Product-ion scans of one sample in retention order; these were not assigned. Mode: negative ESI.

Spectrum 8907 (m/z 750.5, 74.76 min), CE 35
689.7	62
690.5	100

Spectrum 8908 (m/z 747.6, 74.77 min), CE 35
662.4	2
688.0	3
688.8	22
689.7	100

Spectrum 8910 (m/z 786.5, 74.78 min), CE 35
279.3	2
281.4	2
283.3	7
415.3	3
417.3	6
419.3	14
420.3	6
437.2	4
699.4	100
700.5	51

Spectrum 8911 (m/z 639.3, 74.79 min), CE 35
268.0	3
279.3	28
280.3	18
476.3	100
477.3	75
518.3	3
519.3	3
548.5	5

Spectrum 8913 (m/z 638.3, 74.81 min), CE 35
268.0	3
279.3	38
476.3	100
518.4	4
548.4	3

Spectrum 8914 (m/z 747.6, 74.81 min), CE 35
688.6	37
689.7	100
731.5	2

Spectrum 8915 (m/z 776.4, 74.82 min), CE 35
255.3	37
322.1	3
409.3	2
452.4	82
494.5	31
536.4	10
577.8	4
578.5	35
596.3	92
688.4	5
689.5	3
715.8	11
716.5	100

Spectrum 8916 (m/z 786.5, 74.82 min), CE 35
279.3	2
281.4	2
283.3	7
415.3	4
417.4	5
418.5	2
419.3	12
420.4	3
437.3	4
699.5	100
700.5	46

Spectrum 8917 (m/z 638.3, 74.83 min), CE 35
268.1	3
279.3	26
280.2	19
476.3	100
477.3	64
519.4	3
548.4	3

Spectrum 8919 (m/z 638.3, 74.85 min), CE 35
268.1	3
279.3	35
476.3	100
518.3	3
548.4	3

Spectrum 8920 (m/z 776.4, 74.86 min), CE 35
255.3	54
280.2	2
322.2	3
409.3	3
452.4	73
494.5	27
536.4	4
578.4	35
596.3	100
614.4	2
688.5	6
715.9	20
716.6	67
758.4	3

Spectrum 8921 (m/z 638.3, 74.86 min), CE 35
268.1	4
279.3	30
280.3	12
476.3	100
477.3	46
518.3	4
519.3	2
548.3	4

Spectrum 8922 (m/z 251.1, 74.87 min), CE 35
149.1	1
160.8	5
165.0	1
180.4	1
195.2	2
206.0	2
207.1	11
208.1	7
209.1	2
214.9	13
221.4	1
222.3	7
223.2	19
224.3	2
233.0	3
235.0	1
236.1	1
251.1	100

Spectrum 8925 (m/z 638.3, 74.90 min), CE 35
268.2	2
279.3	33
476.3	100
518.4	3
548.4	4

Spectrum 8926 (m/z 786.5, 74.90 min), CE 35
279.4	3
281.4	3
283.4	6
415.3	3
417.4	6
419.4	15
437.3	4
698.9	6
699.5	100

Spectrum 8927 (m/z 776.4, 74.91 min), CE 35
255.2	46
391.1	2
409.3	3
452.4	91
494.4	32
536.4	8
578.4	36
596.3	100
614.3	3
688.5	6
716.4	80
758.3	2

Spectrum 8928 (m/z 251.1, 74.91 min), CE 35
126.0	2
149.0	1
160.9	2
169.1	1
182.2	1
195.1	3
205.0	1
206.0	1
207.0	15
208.1	9
209.1	6
215.0	10
222.1	9
223.0	12
224.1	2
233.1	8
235.0	1
251.1	100

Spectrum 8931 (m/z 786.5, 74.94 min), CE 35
279.3	3
281.3	3
283.4	5
415.3	3
417.3	6
419.3	14
437.4	3
699.4	100

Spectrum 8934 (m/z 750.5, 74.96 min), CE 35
690.4	3
691.5	13
692.5	100

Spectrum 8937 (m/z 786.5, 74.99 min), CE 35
279.2	3
281.3	3
283.3	6
415.3	3
417.3	5
419.3	14
437.4	3
456.4	2
699.4	100

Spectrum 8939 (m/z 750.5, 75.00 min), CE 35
690.5	5
691.4	15
692.5	100

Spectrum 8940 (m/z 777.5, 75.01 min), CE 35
255.3	17
256.3	13
323.2	2
452.4	17
453.4	25
494.5	3
495.4	9
537.4	2
578.4	7
579.3	14
596.4	10
597.4	41
687.6	10
716.4	37
717.5	100
759.3	3

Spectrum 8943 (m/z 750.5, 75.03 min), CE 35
690.6	32
691.6	100

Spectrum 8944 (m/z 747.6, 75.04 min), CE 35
687.7	49
688.7	100

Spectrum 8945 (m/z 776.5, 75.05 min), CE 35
255.2	22
452.3	42
494.4	14
536.4	3
578.5	17
596.4	48
614.5	3
716.4	100

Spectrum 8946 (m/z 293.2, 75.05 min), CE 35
96.9	4
109.0	6
113.1	58
135.1	5
139.1	2
141.1	7
149.0	5
155.1	7
165.2	4
167.1	18
177.2	12
179.2	19
185.2	4
195.1	7
197.2	4
249.2	100
275.2	30

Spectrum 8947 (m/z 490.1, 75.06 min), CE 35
452.3	3
454.2	100

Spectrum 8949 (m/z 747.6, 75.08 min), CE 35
687.6	100

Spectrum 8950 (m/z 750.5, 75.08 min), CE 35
690.5	100
691.5	71

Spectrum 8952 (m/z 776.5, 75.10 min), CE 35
255.3	24
452.4	34
494.4	8
536.4	3
578.4	11
596.3	42
688.5	2
716.5	100

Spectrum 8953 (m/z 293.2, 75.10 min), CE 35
97.0	2
109.0	5
113.0	60
125.0	3
135.0	3
141.1	11
149.1	4
155.1	7
167.0	13
177.2	9
179.1	14
185.1	10
195.2	8
197.1	7
249.2	100
275.2	24

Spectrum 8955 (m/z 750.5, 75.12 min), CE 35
688.6	2
689.8	49
690.5	100

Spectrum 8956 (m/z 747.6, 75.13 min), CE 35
687.6	100

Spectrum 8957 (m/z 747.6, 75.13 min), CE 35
687.7	15
688.6	100

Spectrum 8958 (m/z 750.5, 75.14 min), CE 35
690.6	34
691.5	100

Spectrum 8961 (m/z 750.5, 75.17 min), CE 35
689.7	47
690.5	100

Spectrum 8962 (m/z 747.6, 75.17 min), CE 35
687.6	100

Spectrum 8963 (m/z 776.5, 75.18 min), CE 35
255.4	13
452.4	21
494.4	9
578.4	11
596.4	20
614.4	2
688.5	3
715.9	11
716.6	100

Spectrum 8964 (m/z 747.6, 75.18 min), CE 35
687.5	3
688.6	23
689.6	100

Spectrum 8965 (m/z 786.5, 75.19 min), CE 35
279.3	4
281.4	3
283.3	7
284.3	3
415.3	6
417.3	9
418.5	4
419.3	19
420.4	8
437.4	4
438.4	2
457.3	2
699.5	100
700.4	91

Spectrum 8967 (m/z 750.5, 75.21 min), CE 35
688.7	3
689.8	50
690.5	100

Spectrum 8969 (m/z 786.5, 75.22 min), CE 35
279.3	3
281.4	3
283.2	7
284.4	3
415.3	5
417.3	8
418.2	2
419.3	18
420.3	4
435.3	3
437.2	5
699.4	100
700.4	69

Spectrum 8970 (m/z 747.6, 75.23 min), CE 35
687.8	4
688.7	18
689.7	100

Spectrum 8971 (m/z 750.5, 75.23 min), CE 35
690.6	7
691.7	33
692.5	100
708.5	3

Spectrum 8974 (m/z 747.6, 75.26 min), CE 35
687.9	6
688.8	19
689.7	100

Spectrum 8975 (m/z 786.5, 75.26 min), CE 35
279.3	2
281.3	3
283.4	7
415.3	5
417.3	6
418.5	2
419.3	15
420.3	4
437.4	5
699.5	100
700.4	57

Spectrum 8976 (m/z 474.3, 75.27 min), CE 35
196.0	4
277.3	45
278.2	100

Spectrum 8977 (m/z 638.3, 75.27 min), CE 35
268.1	2
279.2	37
476.3	100
518.4	15
548.3	4
590.3	3
620.4	4

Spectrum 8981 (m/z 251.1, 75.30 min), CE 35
113.0	1
133.0	1
161.0	2
179.1	2
180.0	1
203.0	1
206.1	1
207.1	9
208.1	2
209.1	4
214.9	13
220.6	1
222.1	5
223.1	11
224.2	1
233.2	2
235.2	1
251.1	100

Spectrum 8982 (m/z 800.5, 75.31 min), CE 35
713.5	3
740.4	100

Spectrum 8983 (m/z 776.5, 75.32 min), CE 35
256.5	2
452.3	4
453.4	6
495.3	2
579.5	4
597.5	5
615.5	4
687.7	10
716.5	42
717.5	100
759.6	3

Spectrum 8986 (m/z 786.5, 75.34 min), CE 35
279.4	2
281.4	2
283.4	6
415.3	4
417.3	6
419.3	17
437.4	3
699.4	100

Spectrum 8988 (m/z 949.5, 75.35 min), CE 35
279.2	4
313.4	21
474.3	100
592.3	10
649.3	27
667.2	8
687.3	16
688.5	10
690.1	5
831.3	4
833.3	10
889.0	7
912.3	7
918.3	9

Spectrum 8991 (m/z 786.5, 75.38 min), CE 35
279.2	3
281.3	2
283.4	7
415.1	2
417.2	4
419.3	14
437.3	4
699.4	100

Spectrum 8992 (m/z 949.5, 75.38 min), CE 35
277.2	6
474.4	100
476.1	6
563.0	7
603.5	14
660.6	4
699.6	3
796.8	7
825.6	7
889.7	5
930.6	22

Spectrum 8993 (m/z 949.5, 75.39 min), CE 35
278.4	18
429.3	16
474.5	100
654.4	30
688.3	32
689.1	34
694.9	37
866.5	11
890.6	42

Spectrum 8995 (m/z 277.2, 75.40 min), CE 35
179.1	4
191.2	3
205.3	3
233.2	100
257.3	5
259.2	33
261.3	2

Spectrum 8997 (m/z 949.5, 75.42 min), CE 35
277.3	20
474.3	100
474.9	7
653.3	4
659.8	7
687.8	3
688.5	7
702.5	6
773.9	7
817.6	5
874.9	3
911.8	9
930.4	12
939.0	6

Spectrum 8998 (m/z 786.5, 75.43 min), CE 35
279.3	3
283.4	7
415.3	3
417.3	5
419.4	15
437.4	4
699.5	100

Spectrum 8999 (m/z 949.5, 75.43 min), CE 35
277.4	16
354.2	27
426.5	27
474.9	100
659.8	37
689.4	34
804.6	25
890.2	39
911.5	39
932.4	14

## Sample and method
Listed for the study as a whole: food metagenome, blank sample
MS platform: LTQ-FT (Thermo Fisher Scientific)
Sample: organism: food metagenome; food: Bread
Study: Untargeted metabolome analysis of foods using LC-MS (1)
